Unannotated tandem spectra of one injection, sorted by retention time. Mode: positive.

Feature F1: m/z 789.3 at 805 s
375.1 (4); 376.1 (6); 377.0 (4); 559.3 (3); 560.4 (17); 561.3 (52)
562.1 (59); 563.2 (5); 756.3 (100); 757.4 (15)

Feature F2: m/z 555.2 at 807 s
188.0 (18); 205.0 (15); 233.3 (5); 312.7 (4); 315.4 (3); 340.1 (5)
357.1 (4); 360.4 (5); 374.2 (6); 392.4 (4); 429.0 (4); 434.9 (6)
437.3 (7); 454.7 (3); 464.3 (4); 493.3 (4); 495.6 (4); 496.2 (100)
497.1 (7); 512.4 (4); 523.2 (11); 536.1 (8); 537.3 (11); 538.0 (3)
540.3 (9); 545.9 (11)

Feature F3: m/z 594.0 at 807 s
275.1 (7); 319.1 (3); 388.0 (49); 389.1 (100); 390.2 (17); 397.2 (6)
501.5 (4); 507.1 (8); 550.3 (5); 551.3 (4); 575.0 (3); 576.1 (8)
585.8 (5)

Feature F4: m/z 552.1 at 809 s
245.0 (5); 291.0 (4); 319.1 (4); 337.0 (17); 344.9 (41); 355.1 (100)
376.2 (3); 390.8 (7); 397.8 (6); 446.1 (3); 481.1 (3); 494.2 (11)
507.5 (7); 519.3 (5); 520.5 (4); 521.3 (6); 522.4 (6); 534.2 (9)
543.0 (3)

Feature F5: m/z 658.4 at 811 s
188.0 (4); 204.9 (10); 459.1 (13); 491.3 (15); 496.2 (8); 549.2 (9)
555.2 (100); 556.5 (6); 558.8 (5); 626.2 (82); 627.4 (5); 640.1 (3)

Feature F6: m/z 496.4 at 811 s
188.0 (3); 205.2 (6); 207.3 (3); 208.2 (6); 260.1 (38); 261.1 (3)
292.1 (57); 293.2 (8); 295.2 (5); 310.3 (3); 446.2 (7); 464.1 (100)
465.2 (18)

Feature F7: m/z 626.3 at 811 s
205.0 (5); 253.1 (6); 275.1 (4); 418.4 (7); 422.2 (10); 427.3 (43)
452.3 (4); 459.1 (30); 466.0 (3); 478.2 (5); 482.3 (4); 496.3 (9)
523.4 (7); 525.7 (14); 545.3 (5); 555.2 (100); 556.5 (15); 558.5 (14)
583.3 (28); 584.5 (24); 589.9 (13); 590.5 (6); 595.1 (4); 597.7 (4)
608.2 (10); 610.4 (7); 617.7 (4); 626.2 (9)

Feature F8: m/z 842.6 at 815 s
260.8 (33); 304.8 (11); 542.3 (26); 544.0 (27); 550.0 (17); 553.4 (23)
584.2 (56); 599.3 (13); 657.1 (15); 722.4 (37); 726.1 (52); 731.0 (26)
737.6 (24); 764.2 (13); 767.2 (77); 773.7 (8); 777.1 (13); 781.3 (35)
797.8 (14); 807.5 (22); 809.4 (100); 823.5 (5)

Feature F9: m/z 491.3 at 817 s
156.9 (6); 257.1 (28); 357.2 (14); 373.1 (37); 375.2 (7); 391.1 (100)
473.2 (9)

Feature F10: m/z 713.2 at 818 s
234.2 (5); 262.3 (6); 363.0 (4); 414.9 (5); 421.4 (5); 423.0 (32)
429.0 (4); 452.1 (11); 486.4 (5); 505.4 (5); 529.3 (5); 541.4 (6)
542.1 (7); 544.9 (16); 552.3 (34); 584.0 (7); 601.3 (5); 613.9 (7)
649.1 (96); 657.6 (6); 669.1 (8); 680.1 (100); 681.4 (90); 682.5 (5)
683.3 (9); 694.2 (10); 696.1 (8); 700.4 (23)

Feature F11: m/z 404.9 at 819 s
163.9 (12); 199.0 (58); 205.0 (33); 226.9 (45); 228.1 (13); 232.7 (16)
284.7 (14); 292.4 (19); 302.1 (22); 313.2 (15); 324.5 (16); 330.4 (27)
332.8 (15); 346.0 (42); 348.8 (39); 353.9 (65); 354.8 (22); 363.4 (24)
369.3 (26); 374.2 (24); 375.6 (19); 382.7 (60); 384.2 (27); 386.3 (11)
387.2 (12); 388.6 (100); 395.3 (16); 404.8 (15)

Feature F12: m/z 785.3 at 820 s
374.1 (10); 559.1 (93); 753.3 (100)

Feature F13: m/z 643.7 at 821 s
232.3 (7); 345.0 (24); 389.3 (12); 438.3 (4); 453.5 (4); 457.5 (10)
459.4 (12); 460.5 (8); 467.1 (13); 483.2 (13); 515.4 (5); 519.3 (7)
529.3 (100); 530.4 (36); 549.6 (12); 561.2 (8); 568.4 (4); 569.3 (8)
608.4 (11); 612.4 (26); 625.5 (12); 626.2 (36)

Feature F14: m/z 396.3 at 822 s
140.0 (5); 170.0 (19); 171.0 (6); 188.1 (5); 189.3 (5); 190.1 (18)
191.1 (13); 192.1 (3); 206.1 (7); 207.0 (10); 207.9 (12); 226.9 (8)
342.0 (3); 362.7 (8); 363.6 (35); 364.3 (11); 378.6 (9); 379.7 (100)
386.6 (4)

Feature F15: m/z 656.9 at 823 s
459.3 (47); 479.2 (33); 498.4 (23); 506.0 (21); 507.9 (21); 516.3 (20)
533.9 (31); 535.5 (19); 539.0 (42); 556.8 (28); 570.5 (23); 575.0 (28)
576.3 (20); 577.1 (56); 589.3 (22); 596.2 (29); 598.2 (33); 607.3 (33)
608.3 (27); 609.1 (21); 618.5 (19); 624.3 (24); 626.6 (28); 628.9 (33)
638.2 (100); 639.3 (77); 648.5 (22); 656.6 (26)

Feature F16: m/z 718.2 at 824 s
517.3 (4); 549.4 (26); 550.4 (4); 551.7 (4); 584.4 (4); 597.2 (12)
600.1 (4); 618.4 (4); 623.3 (4); 639.5 (4); 641.2 (6); 644.0 (12)
644.6 (4); 646.4 (18); 647.2 (5); 650.9 (4); 661.2 (12); 672.9 (10)
674.2 (16); 675.4 (10); 679.4 (7); 681.1 (19); 682.1 (19); 684.4 (5)
686.1 (4); 695.2 (4); 699.1 (38); 700.3 (100)

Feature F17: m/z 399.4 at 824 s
133.1 (14); 202.8 (42); 220.7 (31); 226.0 (21); 227.0 (19); 229.2 (17)
234.7 (16); 238.5 (24); 244.8 (26); 269.2 (30); 276.1 (16); 281.1 (38)
296.6 (18); 306.9 (17); 314.1 (26); 328.3 (33); 329.4 (25); 330.3 (43)
339.1 (18); 342.0 (18); 345.1 (14); 363.3 (97); 366.6 (19); 367.2 (16)
381.2 (100); 382.4 (98); 384.4 (83); 399.6 (73)

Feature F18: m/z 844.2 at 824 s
387.1 (12); 429.1 (7); 432.3 (22); 519.0 (8); 541.3 (7); 575.4 (10)
581.0 (12); 611.3 (8); 616.8 (17); 665.4 (10); 694.5 (7); 715.1 (11)
754.0 (8); 762.2 (9); 764.3 (100); 768.9 (9); 773.5 (12); 797.8 (13)
800.7 (16); 806.9 (14); 807.6 (18); 808.5 (25); 811.2 (32); 812.1 (14)
825.1 (48); 826.1 (10); 827.0 (8); 834.9 (10)

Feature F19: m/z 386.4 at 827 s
124.0 (4); 138.0 (7); 153.9 (4); 169.9 (13); 187.3 (9); 188.0 (73)
189.1 (14); 190.1 (6); 191.0 (4); 205.0 (73); 206.0 (16); 207.0 (6)
212.9 (7); 226.8 (7); 273.4 (4); 280.3 (26); 304.1 (5); 330.2 (5)
354.2 (24); 354.8 (14); 356.0 (5); 361.2 (4); 368.2 (4); 369.4 (14)
370.4 (100); 372.2 (6); 374.0 (6); 377.2 (17)

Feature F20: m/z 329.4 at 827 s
108.0 (5); 120.1 (5); 170.3 (11); 187.4 (8); 188.1 (26); 198.8 (8)
201.9 (7); 205.0 (100); 205.7 (12); 216.9 (5); 221.0 (6); 223.0 (9)
227.0 (13); 228.3 (9); 236.9 (6); 243.4 (8); 253.1 (15); 257.1 (18)
259.1 (7); 268.2 (7); 270.5 (5); 277.4 (7); 287.2 (10); 288.6 (5)
290.7 (5); 311.2 (48); 318.9 (15); 329.7 (5)

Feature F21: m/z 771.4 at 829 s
358.1 (4); 360.1 (4); 373.9 (4); 527.2 (4); 543.0 (8); 544.1 (27)
545.1 (14); 559.0 (33); 737.6 (7); 738.3 (85); 739.3 (100); 752.5 (7)
753.5 (9)

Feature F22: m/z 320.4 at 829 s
131.9 (15); 132.9 (43); 133.9 (11); 146.0 (100); 147.0 (24); 158.9 (5)
160.0 (5); 174.0 (4); 207.8 (3); 212.3 (8); 228.2 (7); 240.1 (95)
241.2 (44)

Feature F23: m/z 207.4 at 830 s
71.8 (6); 73.8 (5); 80.7 (4); 88.8 (9); 95.8 (9); 108.9 (8)
110.8 (12); 118.8 (10); 121.9 (7); 122.8 (24); 124.7 (6); 133.1 (21)
134.2 (8); 135.0 (39); 137.0 (27); 143.0 (6); 145.0 (7); 147.1 (22)
150.9 (36); 161.1 (29); 165.2 (53); 166.0 (23); 179.2 (15); 180.0 (7)
189.1 (100); 190.0 (27); 192.1 (18); 203.1 (7)

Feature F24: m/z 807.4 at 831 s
480.2 (4); 547.4 (12); 548.5 (5); 549.4 (15); 550.3 (7); 581.3 (12)
582.4 (4); 685.4 (8); 690.4 (51); 691.4 (18); 701.3 (8); 702.4 (4)
708.4 (8); 722.4 (7); 749.3 (100); 750.4 (37); 775.4 (14); 776.6 (5)

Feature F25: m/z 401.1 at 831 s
139.1 (3); 170.0 (46); 171.0 (9); 187.9 (59); 189.0 (20); 190.1 (10)
204.8 (21); 205.9 (13); 207.0 (8); 212.7 (4); 213.9 (6); 241.0 (12)
242.0 (5); 298.7 (6); 357.6 (4); 363.0 (3); 368.0 (9); 368.6 (31)
369.3 (16); 383.2 (5); 384.8 (100); 385.7 (8); 391.7 (9); 392.5 (13)

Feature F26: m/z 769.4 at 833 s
358.0 (7); 496.1 (6); 497.2 (8); 498.1 (6); 543.2 (39); 657.4 (4)
737.3 (100); 750.8 (4); 751.5 (14)

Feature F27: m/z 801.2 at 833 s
373.9 (6); 375.1 (6); 559.1 (32); 560.1 (77); 561.2 (5); 768.3 (100)
769.4 (13)

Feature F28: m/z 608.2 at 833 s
297.0 (3); 300.7 (4); 334.9 (3); 366.9 (3); 402.1 (77); 403.2 (100)
404.1 (44); 412.6 (6); 422.3 (6); 459.1 (3); 476.2 (3); 492.4 (5)
507.5 (3); 508.4 (6); 512.1 (3); 521.3 (4); 530.4 (3); 531.4 (5)
532.3 (8); 535.1 (3); 547.5 (4); 557.3 (3); 565.6 (4); 579.3 (7)
586.2 (5); 590.3 (9); 590.9 (3); 599.1 (8)

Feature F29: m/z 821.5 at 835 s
480.2 (4); 503.3 (4); 520.2 (4); 549.3 (30); 550.2 (11); 561.4 (25)
581.3 (25); 582.4 (5); 690.4 (61); 691.5 (9); 699.4 (14); 704.4 (47)
705.4 (10); 706.4 (5); 708.5 (8); 715.4 (17); 716.5 (4); 722.5 (6)
736.5 (10); 748.8 (35); 749.4 (100); 750.5 (25); 762.6 (11); 763.4 (77)
764.4 (26); 776.4 (8); 789.4 (27); 790.5 (4)

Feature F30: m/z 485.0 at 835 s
147.2 (23); 225.3 (18); 255.9 (16); 268.0 (33); 272.5 (13); 278.0 (16)
282.2 (11); 336.1 (25); 338.4 (15); 344.2 (11); 350.0 (33); 367.2 (12)
381.7 (36); 384.2 (100); 385.0 (10); 402.5 (11); 408.7 (10); 413.4 (18)
424.5 (17); 426.4 (25); 427.3 (28); 442.3 (25); 452.0 (19); 456.4 (18)
466.0 (100); 474.5 (25); 475.3 (13); 485.3 (45)

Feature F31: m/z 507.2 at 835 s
319.1 (3); 347.1 (14); 349.1 (3); 373.1 (14); 407.0 (16); 432.1 (4)
447.5 (22); 448.1 (100); 462.1 (4); 474.5 (10); 475.3 (5)

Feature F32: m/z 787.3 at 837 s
374.0 (8); 375.0 (6); 559.1 (36); 560.1 (86); 561.1 (15); 754.3 (100)
755.4 (26)

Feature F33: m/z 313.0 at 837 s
141.3 (3); 188.1 (100); 199.1 (4); 202.5 (8); 204.0 (6); 205.0 (27)
206.7 (7); 214.1 (5); 232.7 (4); 235.3 (4); 243.1 (7); 254.1 (5)
254.9 (4); 256.7 (6); 267.1 (6); 271.1 (6); 281.4 (3); 285.2 (4)
286.0 (10); 295.1 (4); 297.4 (8); 304.7 (14); 312.7 (17)

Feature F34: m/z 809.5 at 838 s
547.4 (6); 548.4 (13); 549.4 (8); 550.3 (15); 551.4 (7); 581.3 (5)
582.3 (12); 686.4 (8); 687.5 (4); 690.3 (10); 691.4 (52); 692.4 (17)
693.3 (5); 701.7 (4); 702.4 (8); 703.4 (4); 707.3 (4); 709.4 (7)
723.5 (5); 735.5 (4); 736.5 (5); 749.6 (24); 750.4 (100); 751.4 (39)
752.4 (10); 765.4 (4); 776.4 (14); 777.3 (5)

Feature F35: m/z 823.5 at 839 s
549.4 (7); 550.3 (10); 551.3 (7); 561.5 (7); 562.4 (11); 581.3 (5)
582.3 (9); 690.6 (14); 691.4 (51); 692.4 (18); 693.4 (6); 700.5 (6)
705.4 (11); 707.2 (6); 709.5 (8); 716.4 (7); 737.4 (6); 748.7 (4)
749.6 (27); 750.4 (100); 751.4 (35); 752.5 (10); 763.4 (6); 764.4 (20)
765.4 (13); 766.4 (4); 790.4 (13); 791.5 (6)

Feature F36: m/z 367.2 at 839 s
186.2 (4); 195.1 (67); 213.9 (8); 214.9 (9); 219.0 (17); 222.8 (7)
230.7 (5); 233.4 (3); 234.1 (4); 238.2 (6); 249.1 (38); 254.1 (9)
255.0 (4); 257.1 (4); 267.0 (44); 283.5 (6); 284.5 (18); 294.0 (12)
307.2 (4); 313.0 (21); 317.3 (7); 324.5 (5); 329.1 (9); 331.1 (100)
335.2 (33); 337.2 (36); 337.9 (5); 349.2 (84)

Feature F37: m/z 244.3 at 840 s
131.9 (22); 132.9 (76); 134.0 (10); 146.0 (100); 146.9 (21); 160.0 (25)
174.3 (5); 188.2 (3); 202.1 (63); 203.0 (12); 244.2 (17)

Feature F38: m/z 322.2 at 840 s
132.0 (15); 132.9 (34); 133.9 (5); 145.9 (79); 146.9 (9); 157.9 (3)
159.0 (4); 240.1 (100); 241.1 (11)

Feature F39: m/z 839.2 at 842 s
381.0 (11); 563.2 (34); 580.7 (15); 581.4 (41); 585.2 (10); 599.5 (17)
649.5 (13); 681.7 (20); 682.4 (19); 695.1 (19); 696.5 (11); 719.3 (17)
721.2 (26); 722.5 (32); 748.3 (28); 758.0 (22); 777.6 (10); 779.5 (22)
780.4 (40); 781.6 (10); 788.3 (12); 804.0 (16); 805.7 (32); 806.4 (100)
807.5 (13); 818.3 (10); 820.2 (48); 821.2 (59)

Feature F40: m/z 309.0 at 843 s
130.5 (5); 132.9 (4); 139.0 (8); 153.1 (4); 166.9 (5); 173.3 (7)
181.3 (15); 191.3 (8); 193.2 (16); 193.8 (6); 201.2 (6); 217.9 (8)
221.0 (5); 221.8 (5); 237.1 (12); 238.9 (5); 252.3 (5); 254.7 (5)
260.1 (11); 264.9 (6); 266.8 (20); 270.9 (8); 273.1 (40); 277.1 (60)
291.0 (100); 292.2 (61); 294.3 (10); 298.5 (9)

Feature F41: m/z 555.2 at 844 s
221.0 (6); 249.0 (4); 265.1 (3); 338.0 (3); 411.2 (3); 421.2 (100)
424.7 (3); 435.3 (6); 494.9 (4); 496.4 (8); 505.2 (4); 509.0 (5)
522.5 (3); 523.2 (6); 524.3 (4); 526.2 (5); 537.2 (27); 542.4 (3)
546.2 (16)

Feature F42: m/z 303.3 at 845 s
99.9 (27); 155.8 (4); 187.9 (59); 204.9 (100); 275.0 (38)

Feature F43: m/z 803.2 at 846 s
375.1 (3); 376.0 (6); 377.0 (3); 560.4 (15); 561.3 (42); 562.1 (45)
563.3 (4); 770.3 (100); 771.3 (11)

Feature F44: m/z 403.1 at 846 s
138.1 (4); 139.1 (5); 143.0 (6); 170.2 (13); 171.1 (10); 187.9 (5)
190.1 (9); 190.9 (9); 206.9 (5); 216.2 (5); 240.9 (6); 247.1 (5)
262.9 (6); 275.0 (65); 275.9 (100); 299.8 (4); 340.5 (4); 343.2 (20)
358.3 (7); 359.7 (4); 370.0 (7); 370.7 (18); 371.5 (4); 384.5 (6)
385.2 (10); 386.6 (34); 387.2 (10); 393.6 (5)

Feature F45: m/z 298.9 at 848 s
113.6 (28); 136.2 (8); 144.8 (8); 171.1 (16); 172.9 (31); 183.0 (17)
185.1 (34); 188.1 (27); 193.0 (15); 197.3 (19); 199.1 (21); 212.3 (14)
213.2 (10); 215.0 (22); 218.9 (13); 237.0 (13); 239.3 (39); 240.3 (31)
253.3 (61); 257.0 (18); 260.5 (13); 263.2 (41); 270.7 (22); 276.8 (20)
281.2 (100); 282.3 (62); 284.0 (24); 298.7 (14)

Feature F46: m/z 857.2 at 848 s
281.0 (17); 378.5 (24); 507.0 (14); 512.1 (16); 523.2 (25); 606.2 (48)
607.0 (23); 644.3 (20); 670.3 (18); 671.2 (17); 679.0 (29); 696.8 (19)
698.2 (34); 709.7 (28); 727.3 (16); 747.9 (20); 764.1 (16); 768.7 (28)
783.7 (14); 793.8 (31); 810.5 (43); 812.8 (32); 821.4 (76); 824.4 (16)
825.4 (60); 836.5 (30); 838.3 (100); 847.7 (29)

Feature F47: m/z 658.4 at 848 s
187.9 (11); 236.5 (7); 345.9 (7); 387.2 (7); 426.8 (9); 433.5 (6)
459.3 (26); 496.2 (14); 524.3 (6); 528.1 (10); 529.0 (8); 532.8 (7)
540.9 (22); 549.3 (12); 555.1 (100); 556.2 (6); 559.2 (6); 571.3 (6)
598.8 (19); 612.1 (8); 614.0 (10); 615.5 (7); 625.6 (9); 626.2 (85)
627.3 (14); 640.0 (81); 642.0 (11); 649.0 (9)

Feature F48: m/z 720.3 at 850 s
322.1 (30); 323.1 (4); 493.2 (65); 494.1 (10); 669.1 (6); 687.4 (100)
688.3 (30); 701.2 (16); 702.3 (16)

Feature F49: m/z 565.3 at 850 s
466.1 (14); 485.0 (7); 486.2 (8); 507.2 (100); 546.0 (4); 547.1 (12)

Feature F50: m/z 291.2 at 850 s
93.0 (5); 129.0 (6); 131.0 (6); 133.1 (5); 137.1 (6); 147.1 (8)
152.9 (8); 157.0 (24); 163.1 (12); 168.9 (50); 170.7 (11); 173.0 (7)
174.5 (6); 175.1 (26); 187.0 (8); 189.1 (12); 201.1 (9); 203.2 (8)
206.1 (6); 207.1 (7); 207.9 (29); 227.3 (14); 235.2 (11); 245.1 (11)
247.1 (6); 255.2 (31); 259.9 (18); 273.1 (100)

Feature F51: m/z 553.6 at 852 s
257.9 (16); 317.3 (9); 341.1 (15); 346.1 (9); 356.8 (10); 379.6 (11)
380.3 (18); 391.4 (28); 401.4 (17); 406.1 (10); 419.3 (37); 425.1 (10)
433.3 (11); 452.3 (18); 453.4 (27); 458.9 (11); 466.4 (10); 487.2 (10)
503.3 (11); 505.1 (10); 507.1 (16); 513.1 (13); 523.5 (10); 525.2 (15)
535.3 (100); 536.4 (16); 538.6 (13); 544.6 (42)

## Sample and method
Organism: Hyalidium penicilliforme
Instrument: LTQ Advantage Max spectrometer
This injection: method: LTQ Advantage Max
Data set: Cyanobacteria, Hyalidium penicilliforme
Repository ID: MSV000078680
